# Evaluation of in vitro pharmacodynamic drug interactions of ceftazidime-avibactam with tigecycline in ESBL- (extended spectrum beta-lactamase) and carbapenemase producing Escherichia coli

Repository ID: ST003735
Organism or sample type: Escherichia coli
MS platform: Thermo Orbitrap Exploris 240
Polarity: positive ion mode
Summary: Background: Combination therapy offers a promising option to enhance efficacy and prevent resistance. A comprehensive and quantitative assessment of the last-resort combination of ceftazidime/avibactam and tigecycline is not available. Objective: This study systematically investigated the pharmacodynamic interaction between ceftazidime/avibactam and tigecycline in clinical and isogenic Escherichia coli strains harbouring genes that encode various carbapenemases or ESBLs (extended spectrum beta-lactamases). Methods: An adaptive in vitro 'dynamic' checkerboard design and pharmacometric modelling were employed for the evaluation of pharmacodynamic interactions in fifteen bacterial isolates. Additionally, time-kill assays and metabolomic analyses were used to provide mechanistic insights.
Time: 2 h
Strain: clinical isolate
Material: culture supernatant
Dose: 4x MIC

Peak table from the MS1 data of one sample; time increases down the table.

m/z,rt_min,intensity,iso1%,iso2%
357.2130,7.99,3.1e6,21,-
535.2505,7.99,2.1e6,29,-
879.4554,7.99,1.6e6,47,17
90.0548,7.99,1.4e6,-,-
346.1970,7.99,1.1e6,-,-
447.2447,7.99,7.1e5,-,-
352.1533,7.99,5.8e5,-,-
104.0705,8.01,5.4e6,3,-
290.1708,8.01,3.9e6,13,-
117.0738,8.01,3.7e6,-,-
344.1449,8.01,8.3e5,-,-
385.2192,8.01,7.4e5,21,-
106.0497,8.01,5.9e5,-,-
217.0817,8.02,4.9e6,-,-
267.1007,8.02,2.1e6,12,-
430.1717,8.02,5.8e5,19,-
74.0599,8.05,1.5e6,-,-
173.1283,8.05,1.5e6,9,-
713.0658,8.05,1.2e6,11,69
285.0467,8.05,1.0e6,-,-
338.0500,8.05,1.0e6,-,-
711.0686,8.05,9.4e5,15,-
340.0470,8.05,7.5e5,-,-
179.0404,8.05,6.6e5,-,-
201.1232,8.07,1.8e6,-,-
148.0967,8.08,5.7e5,-,-
305.1340,8.12,5.6e6,12,-
277.0850,8.12,4.2e6,13,5
188.1047,8.12,1.2e6,-,-
424.2076,8.12,8.1e5,-,-
182.0481,8.12,7.3e5,-,-
185.0919,8.13,1.5e6,11,7
463.1854,8.13,8.0e5,20,-
359.2650,8.15,1.2e6,18,-
241.1545,8.15,1.0e6,-,-
344.1813,8.16,7.6e6,16,2
174.0872,8.16,2.8e6,-,-
199.1075,8.16,1.2e6,11,-
265.1545,8.16,1.1e6,20,-
239.1388,8.16,8.7e5,19,-
447.2445,8.16,8.2e5,26,-
281.1492,8.16,7.1e5,17,-
258.1082,8.16,6.9e5,-,-
192.0865,8.18,7.7e6,9,-
279.1371,8.18,7.4e6,-,-
86.0963,8.18,6.4e6,-,-
257.1494,8.18,4.4e6,15,-
130.0497,8.18,3.9e6,6,-
263.1387,8.18,3.8e6,15,-
230.1497,8.18,3.6e6,-,-
253.1181,8.18,2.8e6,18,-
169.0970,8.18,1.4e6,-,-
205.0640,8.18,1.2e6,-,-
267.1085,8.18,1.2e6,13,-
225.1232,8.18,1.2e6,13,-
531.2766,8.18,1.2e6,20,-
291.1336,8.18,1.1e6,17,-
336.1585,8.18,1.0e6,-,-
229.1181,8.18,1.0e6,-,-
410.2031,8.18,1.0e6,-,-
227.1388,8.18,9.1e5,-,-
247.1109,8.18,8.7e5,-,-
102.0548,8.18,7.2e5,-,-
171.0763,8.18,6.9e5,-,-
295.1649,8.18,6.9e5,15,-
292.1289,8.18,6.8e5,-,-
223.0745,8.18,6.5e5,-,-
305.1129,8.18,6.5e5,22,-
259.1650,8.18,6.0e5,-,-
401.2868,8.19,1.7e6,-,-
211.1439,8.19,1.2e6,14,-
148.0603,8.19,1.1e6,-,-
291.0973,8.19,1.0e6,-,-
197.1283,8.19,9.9e5,-,-
435.2711,8.19,7.2e5,-,-
162.9976,8.22,4.9e6,-,-
184.9796,8.22,3.1e6,-,-
299.9595,8.22,1.5e6,-,-
297.1894,8.22,9.3e5,-,-
319.1713,8.22,8.0e5,-,-
233.0869,8.22,6.9e5,-,-
310.9255,8.22,6.8e5,-,-
188.0293,8.22,6.0e5,-,-
148.9351,8.22,5.9e5,-,-
309.9883,8.24,2.8e6,-,-
614.8176,8.24,2.4e6,-,-
252.9670,8.24,2.2e6,-,-
682.8048,8.24,1.9e6,-,-
64.0156,8.24,1.7e6,-,-
750.7920,8.24,1.5e6,11,62
242.0010,8.24,1.2e6,-,-
445.9631,8.24,8.3e5,-,-
388.9417,8.24,7.0e5,-,-
513.9503,8.24,6.8e5,-,-
556.8591,8.26,7.2e6,8,33
634.8751,8.26,7.2e6,11,4
624.8463,8.26,6.1e6,10,28
692.8336,8.26,4.2e6,12,32
828.8081,8.26,2.1e6,16,28
162.0500,8.26,1.5e6,-,-
684.8016,8.26,1.2e6,11,19
896.7953,8.26,6.2e5,-,-
194.0221,8.26,6.0e5,-,-
702.8624,8.27,5.0e6,14,6
294.9386,8.27,3.9e6,5,-
160.0343,8.27,3.6e6,6,-
770.8496,8.27,3.4e6,12,-
760.8208,8.27,2.9e6,14,35
838.8368,8.27,2.0e6,-,-
176.0656,8.27,1.9e6,8,-
296.0090,8.27,1.4e6,-,-
818.7794,8.27,9.7e5,18,68
312.0403,8.27,7.3e5,-,-
210.0500,8.27,6.7e5,-,-
352.8973,8.29,7.6e6,5,33
298.0247,8.29,6.5e5,-,-
284.9099,8.32,1.2e6,-,-
410.8560,8.33,5.0e6,5,59
118.0861,8.33,4.4e6,-,-
480.8402,8.33,2.2e6,-,-
604.7889,8.33,1.3e6,-,-
297.1895,8.33,8.7e5,-,-
395.0777,8.33,7.7e5,-,-
82.9447,8.35,7.9e6,-,-
132.1017,8.35,7.1e6,-,-
122.0810,8.35,6.6e6,-,-
342.8685,8.35,2.5e6,-,-
468.8145,8.35,1.6e6,-,-
470.8115,8.35,1.6e6,-,-
536.8017,8.35,1.5e6,-,-
538.7987,8.35,1.4e6,-,-
344.8656,8.35,1.4e6,-,-
528.7700,8.35,1.3e6,-,-
327.0900,8.35,1.2e6,12,-
423.2689,8.35,8.9e5,24,-
404.8213,8.35,8.7e5,-,-
457.2531,8.35,8.5e5,22,-
594.7603,8.35,7.1e5,-,-
664.7446,8.35,6.6e5,-,-
206.8938,8.36,3.1e6,-,-
400.8272,8.36,2.6e6,-,-
402.8242,8.36,2.3e6,-,-
208.8908,8.36,1.9e6,-,-
390.7984,8.36,1.6e6,-,-
460.7827,8.36,1.4e6,-,-
332.8397,8.36,1.1e6,-,-
458.7857,8.36,1.0e6,-,-
518.7411,8.36,1.0e6,-,-
445.2507,8.36,9.1e5,-,-
394.7924,8.36,9.0e5,-,-
526.7730,8.36,8.1e5,-,-
596.7572,8.36,7.8e5,-,-
586.7283,8.36,7.3e5,-,-
576.6998,8.36,7.0e5,-,-
462.7798,8.36,6.4e5,-,-
274.8811,8.36,6.4e5,-,-
479.2349,8.36,6.3e5,-,-
520.7383,8.36,6.2e5,-,-
654.7156,8.36,6.2e5,-,-
516.7442,8.36,6.1e5,-,-
392.7954,8.38,2.0e6,-,-
314.7792,8.38,1.5e6,-,-
324.8079,8.38,1.4e6,-,-
432.6934,8.38,1.2e6,-,-
450.7540,8.38,1.2e6,-,-
312.7821,8.38,1.0e6,-,-
198.8620,8.38,1.0e6,-,-
334.8367,8.38,9.7e5,-,-
256.8206,8.38,9.7e5,-,-
322.8108,8.38,9.3e5,-,-
440.7252,8.38,8.8e5,-,-
382.7666,8.38,8.5e5,-,-
442.7222,8.38,8.0e5,-,-
448.7569,8.38,7.9e5,-,-
490.6519,8.38,7.2e5,-,-
508.7124,8.38,6.8e5,-,-
326.8049,8.38,6.8e5,-,-
498.6837,8.38,6.5e5,-,-
452.7510,8.38,6.3e5,-,-
434.6905,8.38,6.1e5,-,-
380.7696,8.38,6.1e5,-,-
428.6993,8.38,6.0e5,-,-
305.1081,8.40,3.4e6,15,-
430.6963,8.40,1.2e6,-,-
385.0487,8.40,1.1e6,12,32
316.7761,8.40,1.0e6,-,-
196.8649,8.40,9.7e5,-,-
363.0668,8.40,9.0e5,12,28
254.8236,8.40,8.2e5,-,-
488.6549,8.40,6.7e5,-,-
82.9447,8.43,5.9e6,-,-
230.1497,8.43,3.6e6,11,-
242.1497,8.46,9.8e5,13,-
164.9203,8.47,1.9e6,-,-
435.2710,8.47,1.0e6,28,-
118.0861,8.49,7.5e6,-,-
86.0963,8.49,6.3e6,-,-
72.0806,8.49,4.7e6,-,-
263.0976,8.49,1.9e6,9,-
313.1243,8.49,1.4e6,13,-
261.0456,8.49,1.1e6,-,-
247.1081,8.49,6.5e5,-,-
331.0849,8.49,6.2e5,-,-
320.1189,8.50,1.1e6,11,-
401.1768,8.50,9.5e5,21,-
228.1704,8.50,6.3e5,-,-
379.1949,8.52,2.4e6,21,-
344.1812,8.52,1.3e6,17,-
219.0714,8.52,1.1e6,-,-
90.0548,8.53,1.2e6,-,-
142.9384,8.53,8.5e5,-,-
226.1549,8.53,7.1e5,-,-
129.1021,8.53,6.5e5,-,-
501.2661,8.53,5.7e5,25,-
276.1551,8.55,4.8e6,11,-
298.1370,8.55,4.0e6,12,-
201.1232,8.55,1.4e6,14,-
173.1283,8.55,1.2e6,9,-
194.1021,8.55,9.5e5,-,-
373.1480,8.55,6.3e5,15,-
364.1976,8.55,6.0e5,16,-
283.1261,8.57,4.0e6,14,-
351.1660,8.57,9.4e5,18,-
403.1754,8.57,7.8e5,19,-
117.0739,8.58,1.9e6,-,-
100.0755,8.60,6.3e5,-,-
317.1105,8.63,1.3e6,13,-
289.0904,8.63,1.3e6,16,-
458.3332,8.63,8.2e5,33,-
436.1798,8.63,7.0e5,20,-
317.1817,8.63,7.0e5,15,-
325.1479,8.63,6.0e5,-,-
86.0963,8.64,7.9e6,-,-
120.0806,8.64,2.0e6,10,6
115.0864,8.64,7.8e5,-,-
70.0650,8.66,7.6e6,5,-
150.0581,8.66,5.2e6,-,-
414.1980,8.66,1.4e6,20,-
209.0893,8.66,7.4e5,-,-
132.0653,8.67,3.2e6,-,-
189.1232,8.67,1.8e6,-,-
133.0316,8.67,1.1e6,-,-
547.1057,8.67,7.0e5,27,-
401.2868,8.69,4.7e6,19,2
275.2074,8.69,2.6e6,-,-
459.2558,8.69,1.0e6,25,-
72.0806,8.72,5.9e6,5,-
559.2957,8.73,1.0e6,21,-
237.0902,8.75,7.2e6,8,4
270.1578,8.75,2.7e6,-,-
447.2447,8.75,1.1e6,16,-
445.2291,8.75,1.1e6,22,-
281.1129,8.75,6.7e5,-,-
227.6548,8.75,6.5e5,-,-
604.2693,8.75,5.8e5,31,-
72.0806,8.76,6.7e6,4,-
223.1552,8.76,6.9e5,-,-
132.0765,8.78,2.6e6,-,-
364.1613,8.78,2.3e6,20,-
336.1915,8.78,1.2e6,22,-
276.1373,8.78,1.2e6,15,-
116.0691,8.78,1.1e6,-,-
391.2374,8.78,8.0e5,-,-
100.0756,8.78,7.6e5,-,-
110.0704,8.78,7.4e5,-,-
232.1735,8.78,7.3e5,-,-
268.1267,8.80,1.2e6,-,-
346.1969,8.80,1.0e6,14,-
246.1445,8.80,9.3e5,-,-
269.1529,8.80,8.4e5,13,-
70.0650,8.81,5.9e6,-,-
282.1422,8.81,8.6e5,-,-
366.1631,8.83,3.3e6,14,-
260.1603,8.83,3.1e6,12,-
86.0599,8.83,1.0e6,-,-
145.0970,8.83,9.2e5,-,-
424.2075,8.83,7.4e5,30,-
415.1618,8.84,1.2e6,21,-
216.1341,8.84,1.0e6,-,-
431.2496,8.84,9.3e5,23,-
167.0894,8.84,9.1e5,-,-
393.1802,8.86,2.3e6,20,-
269.1106,8.86,2.3e6,12,-
197.0895,8.86,1.5e6,-,-
285.1667,8.86,1.4e6,16,-
157.0606,8.86,5.7e5,-,-
257.1494,8.87,9.0e5,-,-
245.1375,8.87,7.0e5,-,-
72.0806,8.89,5.3e6,-,-
339.1659,8.89,1.6e6,16,-
159.1126,8.89,1.3e6,-,-
263.1386,8.89,1.1e6,16,-
558.2873,8.89,6.2e5,-,-
651.3560,8.89,5.7e5,42,-
289.1866,8.90,1.3e6,-,-
317.1816,8.90,1.1e6,-,-
410.1918,8.90,1.0e6,-,-
272.1601,8.90,9.4e5,-,-
233.1494,8.90,7.2e5,-,-
541.3448,8.90,7.2e5,41,-
262.1411,8.92,9.5e5,-,-
426.2454,8.92,7.0e5,-,-
403.0754,8.92,6.2e5,-,-
521.2810,8.93,6.0e6,21,-
253.1180,8.93,4.1e6,16,-
332.1812,8.93,3.0e6,14,-
543.2630,8.93,2.9e6,18,-
227.1000,8.93,2.7e6,-,-
354.1631,8.93,2.1e6,-,-
299.1000,8.93,1.7e6,-,-
592.3179,8.93,1.3e6,-,-
360.2617,8.93,1.2e6,-,-
148.0603,8.93,1.2e6,-,-
329.1816,8.93,9.7e5,-,-
122.0970,8.93,9.3e5,-,-
359.2495,8.93,8.4e5,-,-
94.0619,8.93,7.9e5,-,-
641.3833,8.93,6.6e5,-,-
359.2797,8.93,6.0e5,-,-
251.1406,8.95,5.3e6,10,-
488.2860,8.95,3.3e6,30,-
559.3805,8.95,3.3e6,32,-
122.0750,8.95,1.8e6,-,-
373.2804,8.95,1.6e6,18,-
511.2366,8.95,1.4e6,-,-
250.1443,8.95,1.3e6,-,-
305.1080,8.95,7.9e5,-,-
193.1313,8.95,5.8e5,-,-
176.0915,8.96,2.3e6,-,-
465.2066,8.96,6.0e5,-,-
581.3627,8.96,5.8e5,-,-
443.2241,8.98,1.6e6,-,-
519.2290,8.98,1.5e6,-,-
228.4153,8.98,9.2e5,-,-
281.1129,8.98,8.8e5,-,-
382.2502,8.99,2.1e6,-,-
348.1761,8.99,1.0e6,-,-
261.0900,8.99,1.0e6,-,-
442.2291,8.99,8.8e5,-,-
291.0972,8.99,8.3e5,-,-
302.1819,8.99,7.5e5,-,-
436.2396,8.99,5.7e5,-,-
123.0778,9.01,6.4e6,-,-
341.1218,9.01,8.6e5,-,-
122.2886,9.01,5.9e5,-,-
144.0629,9.03,9.7e5,-,-
489.2548,9.04,4.4e6,26,-
228.4179,9.04,1.5e6,-,-
334.1393,9.04,1.4e6,-,-
717.5207,9.04,1.3e6,-,-
385.2553,9.06,7.6e6,17,-
337.1478,9.06,3.2e6,-,-
575.3023,9.06,1.5e6,-,-
86.0599,9.06,1.1e6,-,-
122.0995,9.07,4.3e6,-,-
87.0439,9.07,1.4e6,-,-
421.2552,9.07,9.3e5,-,-
315.1659,9.09,6.8e6,16,-
344.1812,9.09,6.3e6,15,-
122.0847,9.09,6.3e6,-,-
129.0655,9.09,4.6e6,-,-
74.0599,9.09,2.2e6,-,-
244.1289,9.09,1.4e6,-,-
122.0884,9.09,1.4e6,-,-
122.0912,9.09,1.2e6,-,-
539.2814,9.09,6.6e5,-,-
308.1237,9.10,2.2e6,-,-
384.1737,9.10,1.9e6,-,-
124.0787,9.10,1.3e6,-,-
531.2763,9.10,1.1e6,-,-
287.1031,9.10,9.6e5,-,-
495.2167,9.10,6.3e5,-,-
323.1322,9.10,6.1e5,-,-
148.0773,9.12,8.2e5,-,-
556.2716,9.12,5.8e5,-,-
70.0650,9.13,6.0e6,-,-
120.0654,9.13,3.9e6,-,-
131.1177,9.13,9.0e5,-,-
122.0992,9.15,1.6e6,15,-
473.2349,9.15,1.2e6,-,-
505.2318,9.15,8.8e5,-,-
260.1601,9.15,5.7e5,-,-
424.2072,9.16,2.7e6,28,-
301.1501,9.16,2.1e6,17,-
359.1919,9.16,1.5e6,-,-
283.1395,9.16,1.1e6,-,-
596.3027,9.16,6.3e5,-,-
134.0809,9.18,2.5e6,-,-
217.1291,9.18,2.1e6,-,-
306.1655,9.18,1.1e6,-,-
261.1330,9.18,6.6e5,-,-
521.2809,9.19,5.9e6,22,5
102.0548,9.19,1.1e6,-,-
543.2635,9.19,9.6e5,24,-
368.2287,9.21,2.1e6,19,-
176.1027,9.21,1.5e6,-,-
622.3283,9.21,1.0e6,41,-
262.1415,9.21,1.0e6,-,-
148.0602,9.21,9.8e5,-,-
475.2392,9.23,4.4e6,20,-
